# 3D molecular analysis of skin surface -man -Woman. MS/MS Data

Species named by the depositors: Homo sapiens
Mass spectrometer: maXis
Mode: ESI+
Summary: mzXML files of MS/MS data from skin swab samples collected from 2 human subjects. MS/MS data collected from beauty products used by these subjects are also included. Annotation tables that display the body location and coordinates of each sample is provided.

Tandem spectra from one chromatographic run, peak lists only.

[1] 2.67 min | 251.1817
# Moderate
214.9520, 221.0064, 231.1355, 235.2556, 236.1781
# Major
151.0394, 153.0586, 156.0268, 157.0923, 177.0987, 195.1030, 211.0435, 213.1111, 213.1161, 214.1156, 220.0284, 227.9491, 231.1143, 234.9139, 239.9018, 249.1170

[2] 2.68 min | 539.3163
# Major
119.0530, 137.0567, 138.0648, 144.8538, 181.0485, 191.0939, 223.0401, 234.0698, 263.0910, 267.0496, 268.0781, 287.0161, 293.1362, 343.1006, 387.8271, 392.0706, 393.1902, 396.9870, 424.6773, 457.1814, 493.6740, 539.3118

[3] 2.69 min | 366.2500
# Moderate
112.9926, 131.0035, 207.0733, 209.1170, 227.0727, 235.1273, 261.1228, 270.0396, 277.1681, 305.1251, 320.9978, 321.0727, 323.9455, 341.0631, 341.2346, 347.3113, 348.6661
# Major
234.1221

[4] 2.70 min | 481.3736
# Major
119.0096, 137.0606, 161.0623, 179.0715, 183.0769, 189.9652, 213.0920, 237.1056, 250.0947, 264.0990, 285.1081, 297.1048, 301.1690, 315.1248, 316.1185, 325.0819, 338.2897, 378.1434, 400.2247, 406.9641, 433.1621, 478.9970

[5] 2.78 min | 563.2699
# Moderate
207.0964
# Major
123.0459, 239.0182, 276.0994, 277.0954, 284.0409, 307.1515, 353.8610, 360.9175, 365.0799, 371.0884, 374.1649, 395.6603, 401.1249, 409.2111, 428.0960, 453.7507, 479.3848, 508.0751, 560.3530, 561.0645, 561.1870

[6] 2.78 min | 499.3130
# Major
127.0396, 137.0568, 153.0193, 181.0232, 185.0854, 191.0281, 205.0883, 219.0143, 227.1209, 243.0091, 267.1538, 279.0663, 287.3130, 293.1399, 297.0535, 313.0921, 316.0408, 397.0666, 418.6878, 431.9746, 465.0819, 497.2188

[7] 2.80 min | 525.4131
# Moderate
145.0647, 160.0715, 169.0578, 182.0634, 185.0744, 190.0941, 197.0617, 204.0695, 221.1040, 249.1076, 255.0878, 326.1016, 373.8839, 431.2635, 432.1068, 477.1611, 522.2007
# Major
151.0394, 181.0500, 201.1298, 219.1008, 256.8993

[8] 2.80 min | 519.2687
# Moderate
189.0832, 307.1409, 359.0902, 361.0384, 424.0300, 425.1000
# Major
129.0682, 129.0998, 130.0760, 219.1012, 237.1087, 276.0927, 330.0623, 367.0556, 386.4571, 401.0133, 415.2542, 427.1002, 434.9571, 459.2772, 483.1517, 503.3059

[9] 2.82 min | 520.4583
# Moderate
131.0833, 189.0914, 205.0484, 219.0319, 220.1081, 262.9202, 312.1335, 327.3351, 343.1008, 388.1408, 429.1999, 432.1853, 462.0658, 486.2881, 505.3294
# Major
133.0841, 219.1044, 237.0657, 389.1450, 411.2097, 503.2993, 504.3102

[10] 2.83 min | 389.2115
# Major
81.8770, 128.0237, 141.0713, 143.8188, 149.0202, 167.0382, 176.9451, 191.0692, 218.0671, 220.9886, 236.0986, 247.0862, 248.0504, 267.1667, 305.1947, 327.1299, 328.7081, 342.9792, 370.0694, 371.3374, 381.7192, 387.2397

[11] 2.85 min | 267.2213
# Minor
211.9897
# Moderate
76.0990, 105.0496, 178.0665, 251.0616
# Major
132.9579, 141.1256, 147.0533, 151.8646, 179.0609, 188.0667, 198.9431, 204.9173, 205.0313, 223.0907, 241.8813, 242.8881, 247.0517, 249.1094, 265.1085, 265.1353

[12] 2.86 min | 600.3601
# Moderate
167.0742, 210.0215, 219.0614, 251.1278, 253.1055, 259.1620, 312.0035, 321.1191, 324.7375, 352.2457, 387.0283, 402.0339, 434.2104, 491.1045, 521.5097, 545.1312, 575.4546, 587.3334, 591.1490
# Major
205.0445, 287.0668, 293.0818

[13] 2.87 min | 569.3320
# Moderate
175.0683, 219.0967, 283.1495, 292.2683, 410.1735
# Major
125.0047, 137.0731, 167.0639, 201.0169, 226.0576, 249.1119, 262.0529, 323.1585, 326.7990, 351.0555, 380.7169, 436.0658, 468.9301, 508.3307, 513.1917, 526.8488, 530.8479

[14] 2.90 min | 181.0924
# Minor
140.9556
# Moderate
97.0252, 97.9684, 107.0144, 108.0233, 112.9589, 113.9613, 122.0701, 125.0604, 126.9992, 131.9710, 135.0771, 139.9605, 140.8351, 141.0217, 146.9352, 154.1264
# Major
123.0098, 141.9595

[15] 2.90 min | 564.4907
# Moderate
133.0806, 175.0816, 245.1322, 249.0889, 265.1608, 283.0391, 324.2180, 351.0445, 393.1353, 420.1874, 434.0075, 505.1328, 539.1505, 548.3183, 548.3556, 548.4861, 549.3430, 562.3000
# Major
177.1120, 211.0840, 266.7215, 547.3314

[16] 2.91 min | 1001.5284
# Moderate
181.0542, 199.0611, 285.7873, 310.0421, 326.0370, 388.0469, 403.1000, 446.8684, 447.2933, 489.1369, 490.0999, 502.1054, 503.1606, 506.1323, 518.1710, 519.1511, 520.1429, 545.2004, 778.1177, 795.3850, 998.9576
# Major
505.1293

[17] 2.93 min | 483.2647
# Minor
123.0459, 138.0579, 180.9723, 204.0609, 221.0714, 277.1152, 291.1129, 301.0930, 311.1150, 318.1027, 336.9114, 344.1079, 345.1234, 378.0660, 415.4977, 420.1301
# Moderate
138.0305, 183.0473, 231.0667, 283.0758, 432.1150
# Major
181.0474

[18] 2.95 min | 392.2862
# Moderate
108.0522, 148.1290, 150.0799, 161.0548, 162.1145, 167.0316, 172.0617, 177.0643, 216.1205, 219.0938, 222.0636, 250.0254, 256.0453, 275.0159, 287.1309, 311.1009, 325.1034, 343.0381, 353.1949, 359.2184, 374.2032
# Major
260.1485

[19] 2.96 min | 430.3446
# Major
96.0867, 99.0417, 105.0711, 114.9959, 115.0471, 124.1209, 139.1213, 173.1020, 176.0913, 216.1219, 234.0669, 255.1546, 276.0299, 277.0192, 281.0841, 289.2115, 298.1964, 310.0875, 357.0721, 387.1444, 411.2461, 422.2250

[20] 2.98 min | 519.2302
# Moderate
161.0598, 219.0408, 221.1099, 242.0671, 267.1543, 303.1058, 384.1878, 389.0704, 401.2045, 410.1493, 425.0876, 429.2205, 431.2304, 433.1373, 449.4883, 471.0567, 480.1691, 512.0699, 517.2473
# Major
181.0553, 356.1628, 517.1061

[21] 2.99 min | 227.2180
# Moderate
105.0679, 106.0737, 115.9666, 117.0125, 121.1003, 127.0731, 133.1002, 138.0251, 145.9313, 146.0633, 149.1371, 151.1176, 157.9914, 163.1192, 169.0837, 175.1604, 185.0068, 186.9547, 225.1161, 225.1430
# Major
127.1158, 209.1523

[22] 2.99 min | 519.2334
# Moderate
177.0484, 187.1537, 189.0914, 197.2237, 208.8811, 224.0576, 239.0674, 278.8369, 293.1670, 301.0861, 313.1151, 314.1087, 327.1263, 357.1401, 413.1446, 420.0730, 436.8846, 503.2918, 505.4680, 517.1884
# Major
267.1570, 271.1590

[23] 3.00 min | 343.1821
# Moderate
97.0663, 103.0908, 121.0631, 122.0327, 131.0468, 133.0648, 135.0770, 138.0298, 154.0621, 163.0767, 192.1544, 241.0125, 243.0307, 267.1375, 291.1536, 295.1243, 297.0842, 299.1523, 313.2031, 315.1004
# Major
137.0598, 181.0487

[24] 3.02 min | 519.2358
# Moderate
271.0903
# Major
168.0762, 177.0537, 181.0446, 234.0243, 272.0970, 300.0099, 301.0620, 309.0233, 335.1425, 356.9668, 359.1354, 365.0798, 377.8030, 394.0984, 415.2464, 417.1624, 481.0852, 494.7358, 498.5004, 516.1348, 516.1907

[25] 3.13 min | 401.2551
# Moderate
129.9012, 205.0596, 215.0277, 220.0931, 221.0742, 247.0961, 293.2383, 310.0854, 311.1708, 316.1076, 326.6836, 341.1352, 373.1759, 378.1585
# Major
167.0654, 217.0898, 270.0819, 272.1576, 315.0788, 331.1232, 371.1463, 383.1519

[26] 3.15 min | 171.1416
# Moderate
97.1035, 101.0924, 105.0699, 113.9612, 122.8957, 126.1059, 127.0528, 130.0055, 130.9487, 152.9698
# Major
125.0922, 136.0893

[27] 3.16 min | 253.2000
# Moderate
227.0516, 251.0960
# Major
91.0541, 107.9652, 110.9859, 124.9378, 125.0891, 153.0584, 183.0336, 187.0501, 204.0692, 208.1052, 211.1184, 213.9815, 214.0601, 217.0895, 219.2084, 226.0962, 233.0722, 237.1114, 245.0571, 249.0382

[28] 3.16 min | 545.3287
# Major
181.0470, 189.0228, 195.0306, 221.1500, 225.1159, 227.0586, 240.0002, 253.9511, 283.0186, 306.1406, 307.0778, 308.1351, 321.1081, 367.0780, 370.4327, 371.0150, 394.7618, 411.9035, 456.0756, 498.6552, 506.6850, 530.2927

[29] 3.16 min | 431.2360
# Major
126.9811, 149.1015, 168.9904, 209.0449, 209.0794, 211.1647, 225.0184, 228.2374, 231.1383, 243.0299, 261.0390, 289.0860, 337.0462, 338.1173, 339.2305, 387.2001, 397.2523, 405.1593, 408.1003, 415.1273, 429.1458, 429.6777

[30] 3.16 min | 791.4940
# Minor
297.0839, 353.1683, 367.2081
# Moderate
152.0729, 169.8346, 211.1676, 215.1006, 316.9961, 375.1194, 411.2254, 415.1567, 477.0823, 530.1140, 559.1470, 605.2111, 605.2756, 612.8130, 625.5073, 698.7556, 789.4467
# Major
603.2018, 604.1957

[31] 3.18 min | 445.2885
# Major
92.0498, 96.0476, 120.0820, 135.9779, 141.0215, 149.0920, 175.0734, 209.0190, 221.0505, 266.0424, 275.0882, 279.0227, 285.0507, 286.7497, 294.9785, 326.2485, 362.0632, 398.1848, 400.6861, 404.0787, 405.3636, 443.1151

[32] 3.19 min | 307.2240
# Moderate
127.8840, 169.0499, 181.0444, 210.7716, 228.0751, 271.8833
# Major
121.0017, 123.0810, 146.0728, 151.0441, 159.9983, 167.9805, 179.0686, 187.9083, 203.0756, 221.0416, 236.0433, 239.1225, 243.0119, 263.0553, 269.0104, 305.1393

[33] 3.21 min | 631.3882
# Moderate
271.0907, 273.1055
# Major
163.1091, 181.0847, 205.0598, 207.1393, 221.0626, 249.0546, 269.1445, 282.0925, 313.0729, 328.1492, 329.0979, 340.9739, 351.2084, 407.1487, 421.1382, 436.1364, 487.6625, 510.2345, 522.9967, 538.9794

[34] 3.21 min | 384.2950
# Major
116.8404, 151.0786, 161.0699, 165.0921, 179.0742, 187.0966, 207.1049, 235.0979, 245.0699, 255.1355, 258.0518, 287.0803, 302.0225, 314.2640, 319.0936, 346.2703, 353.1239, 367.0746, 369.1170, 373.2169, 381.2234, 382.2030

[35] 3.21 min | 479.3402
# Moderate
161.0952, 165.0180, 187.1075, 190.0722, 195.0808, 209.0797, 241.0836, 251.1373, 292.0473, 299.1660, 347.1743, 353.0566, 355.1508, 397.1973, 436.6560, 459.7122
# Major
80.0224, 107.0478, 121.0670, 133.0682, 177.0511, 281.1509

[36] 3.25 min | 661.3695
# Moderate
151.0468, 167.0614, 283.0859, 295.0916, 299.0905, 301.1104, 303.1231, 307.0921, 325.0927, 327.0473, 343.1091, 425.2231, 495.1077, 512.0519, 570.1071, 584.6363, 616.2025, 658.3234
# Major
149.0580, 181.0507, 319.1256, 629.2459

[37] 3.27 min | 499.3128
# Major
107.0508, 130.0420, 136.0779, 153.0586, 157.0599, 211.1360, 275.0852, 286.3593, 316.1857, 324.0746, 351.1152, 373.1148, 395.0984, 398.9639, 410.9516, 440.1429, 463.3113, 478.7227, 482.2424, 496.2143, 497.1758, 497.2278

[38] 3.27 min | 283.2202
# Major
107.0494, 121.1113, 123.0569, 150.0946, 153.0660, 167.1540, 170.7878, 177.1199, 193.0795, 196.1801, 205.1852, 225.1878, 228.0183, 235.8450, 238.2590, 239.1443, 247.2457, 251.0711, 254.1036, 256.0548, 264.2284, 265.0602

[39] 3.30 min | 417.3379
# Major
133.0818, 177.0325, 205.0968, 210.1166, 221.1349, 225.1550, 232.1257, 275.0984, 283.1762, 284.9334, 286.0529, 289.0964, 298.1655, 307.1478, 316.6564, 330.1093, 331.0498, 359.1731, 401.1476, 401.2324, 402.1597, 414.2130

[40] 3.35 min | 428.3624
# Major
123.0416, 123.1144, 195.0838, 199.1260, 221.1380, 230.1386, 261.1585, 265.1609, 272.9479, 286.7874, 298.0937, 314.3172, 342.3607, 381.1095, 384.1765, 384.7422, 386.1367, 391.0592, 406.2543, 409.1469, 413.2301, 419.1401

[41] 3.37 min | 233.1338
# Moderate
170.8452
# Major
185.1045, 199.0753, 202.0679, 211.1218, 213.1649, 216.1354

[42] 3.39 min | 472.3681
# Major
129.0682, 134.0984, 183.0662, 307.9471, 352.7989, 387.9568, 403.0521, 405.1159, 407.2614, 413.1894, 416.0787, 417.2804, 425.1002, 427.2238, 432.2145, 441.3838, 461.7710, 469.7756, 470.2484, 470.2812, 470.7375, 470.7766

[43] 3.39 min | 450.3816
# Moderate
133.0865, 143.0111, 161.0624, 199.1398, 216.1733, 239.0521, 241.0837, 243.0653, 253.0360, 254.1450, 279.1694, 291.1232, 291.1640, 298.0454, 324.2324, 339.1577, 363.1778, 416.1594, 428.2649, 430.2478, 439.2169
# Major
221.1358

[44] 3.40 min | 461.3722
# Major
131.0674, 133.0842, 204.1037, 220.9621, 222.0045, 232.9451, 243.1519, 254.1101, 254.1432, 272.9084, 276.1623, 276.7710, 279.0863, 291.0452, 318.0993, 323.0690, 365.2016, 391.2479, 412.2718, 445.2296, 458.7842, 459.7892

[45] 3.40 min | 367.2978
# Moderate
119.0835, 134.9754, 137.0568, 174.0064, 208.0998, 226.1504, 229.0742, 235.0848, 242.0672, 251.1261, 265.1381, 267.1604, 276.9961, 305.1288, 307.1515, 309.1707, 311.1502, 349.1979, 365.2511
# Major
275.0821, 365.1393, 365.1930

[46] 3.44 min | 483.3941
# Major
121.0676, 133.0801, 188.1022, 210.1167, 212.0217, 241.0312, 249.0920, 295.0952, 297.0603, 301.1208, 308.1357, 310.1928, 362.2342, 399.1071, 418.0774, 449.1300, 457.2073, 461.7581, 463.3158, 473.3009, 480.8050, 481.1901

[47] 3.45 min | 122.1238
# Minor
87.8869
# Moderate
104.0081
# Major
106.0636, 108.0812, 113.9656

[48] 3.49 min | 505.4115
# Moderate
177.1120, 181.0473, 208.1371, 216.9990, 235.0543, 252.1631, 277.0789, 324.1535, 335.0442, 379.0843, 418.1505, 451.1309, 503.3188
# Major
135.0424, 167.0717, 219.0261, 232.1258, 295.6901, 339.0477, 415.2505, 417.1018, 502.8073

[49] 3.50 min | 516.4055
# Moderate
385.1557, 448.0174
# Major
119.0857, 147.1402, 161.0624, 211.1679, 212.1637, 221.1396, 304.1182, 305.1531, 313.1715, 323.2335, 325.9723, 339.0367, 358.2462, 360.1128, 418.9525, 477.3090, 492.9319, 501.2007, 513.8026, 514.2960

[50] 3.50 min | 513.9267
# Major
226.9949, 241.9959, 268.0782, 289.1102, 314.1371, 339.0038, 351.0370, 380.1116, 425.6705, 443.2794, 452.0569, 454.9763, 459.0555, 467.1266, 496.2506, 497.3594, 498.1540, 498.1851, 499.2426, 505.6919, 511.2786, 511.3549

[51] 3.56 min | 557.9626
# Major
120.8356, 125.0960, 151.0346, 167.0691, 196.0603, 213.1618, 222.0133, 224.1024, 250.9009, 291.1639, 333.1771, 355.1717, 481.1158, 506.1305, 509.1745, 509.8347, 528.3342, 529.6797, 553.6379, 555.3473, 555.8687, 556.1736

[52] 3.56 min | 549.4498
# Major
134.1375, 173.9959, 177.1040, 219.1292, 264.2543, 337.3097, 365.0875, 371.9705, 391.0353, 409.1793, 441.2583, 454.1110, 457.2285, 466.1811, 509.1835, 517.0710, 519.9843, 538.3284, 539.3215, 546.2748, 546.8385, 547.3469

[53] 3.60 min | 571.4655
# Moderate
462.0917, 506.2962, 561.8094, 569.8416
# Major
121.0347, 232.7902, 268.1793, 305.1583, 310.1157, 338.6779, 389.1609, 405.7650, 461.0871, 464.1342, 474.2840, 500.1011, 502.1099, 560.3217, 560.6734, 568.8473, 569.2554, 569.3502

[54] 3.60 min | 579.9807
# Moderate
149.0580, 158.0140, 191.0858, 206.0269, 245.8836, 251.1278, 289.1101, 309.0794, 370.1193, 370.1500, 385.1206, 453.1999, 458.8596, 541.6852, 546.2191, 551.2576, 571.8210, 577.3896, 578.3225
# Major
339.1238, 374.9236, 520.0887

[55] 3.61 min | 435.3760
# Major
118.0241, 120.8356, 146.9762, 175.0052, 181.0447, 229.0651, 269.9156, 297.1015, 352.8175, 377.1266, 377.2310, 386.1248, 402.1219, 404.0513, 405.2160, 410.8832, 415.1290, 417.2153, 425.3381, 433.2101, 433.2512, 433.2948

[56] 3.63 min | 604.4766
# Moderate
120.0822, 161.0574, 178.1117, 213.0486, 265.1868, 287.1243, 345.0719, 349.1905, 367.1549, 380.1195, 392.1655, 512.0342, 512.0747, 548.9197, 562.6918, 581.1682, 587.9512, 593.3430, 602.3546, 602.8347, 602.8805
# Major
601.8603

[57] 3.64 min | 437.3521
# Moderate
107.0474, 109.1055, 135.0817, 169.1226, 186.0613, 189.7871, 201.0593, 231.0994, 245.1417, 303.1233, 347.1819, 348.0834, 351.1863, 365.1180, 381.2415, 419.1319
# Major
235.0269, 317.1100, 362.1850, 385.2105, 435.2334, 435.2712

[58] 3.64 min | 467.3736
# Major
82.0211, 125.0938, 181.0500, 219.0969, 221.1190, 254.0865, 259.1238, 286.1811, 308.1776, 327.1914, 329.9794, 339.1358, 350.1798, 351.1863, 384.0945, 400.0658, 407.9966, 422.0944, 435.2686, 441.8232, 465.2038, 465.2526

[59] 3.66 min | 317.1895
# Moderate
98.9377, 107.0454, 110.9736, 116.0139, 167.0307, 170.9961, 173.0211, 186.9227, 188.9904, 194.0458, 234.0215, 249.0859, 251.0903, 252.0907, 260.0601, 267.0305, 273.1716, 279.0500, 283.1766, 301.0927, 315.1362
# Major
315.2269

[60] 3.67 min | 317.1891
# Moderate
106.8828, 107.0495, 126.9769, 143.0041, 149.0581, 201.8643, 205.0885, 244.0091, 257.1037, 269.0600, 272.9447, 300.0930
# Major
131.0060, 146.0202, 185.0287, 225.0806, 249.0765, 275.0855, 299.1699, 304.1046, 315.1785, 315.2201

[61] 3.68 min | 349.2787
# Moderate
173.0315, 294.0538, 335.6690
# Major
98.9753, 130.9969, 131.0447, 135.0379, 142.1227, 163.0763, 167.0333, 173.0630, 203.0931, 209.0770, 217.1194, 232.1018, 237.0660, 279.0067, 282.0393, 289.2051, 294.1766, 305.1186, 347.1906

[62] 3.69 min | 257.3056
# Moderate
197.0759, 198.0996, 201.1582, 220.1526, 246.0991
# Major
163.1474, 179.0025, 193.9267, 213.9849, 233.0819, 239.1507, 247.0746, 250.2082, 255.2184

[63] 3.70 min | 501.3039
# Minor
199.1230, 219.0291, 223.0106, 267.1214, 290.2040, 323.2193, 340.1772, 375.0392, 375.7910, 391.2047, 391.2874, 396.6783, 401.0215, 405.1601, 421.1752, 425.2151, 453.5347, 465.8247
# Moderate
403.4557, 442.1559, 443.1581
# Major
441.1512
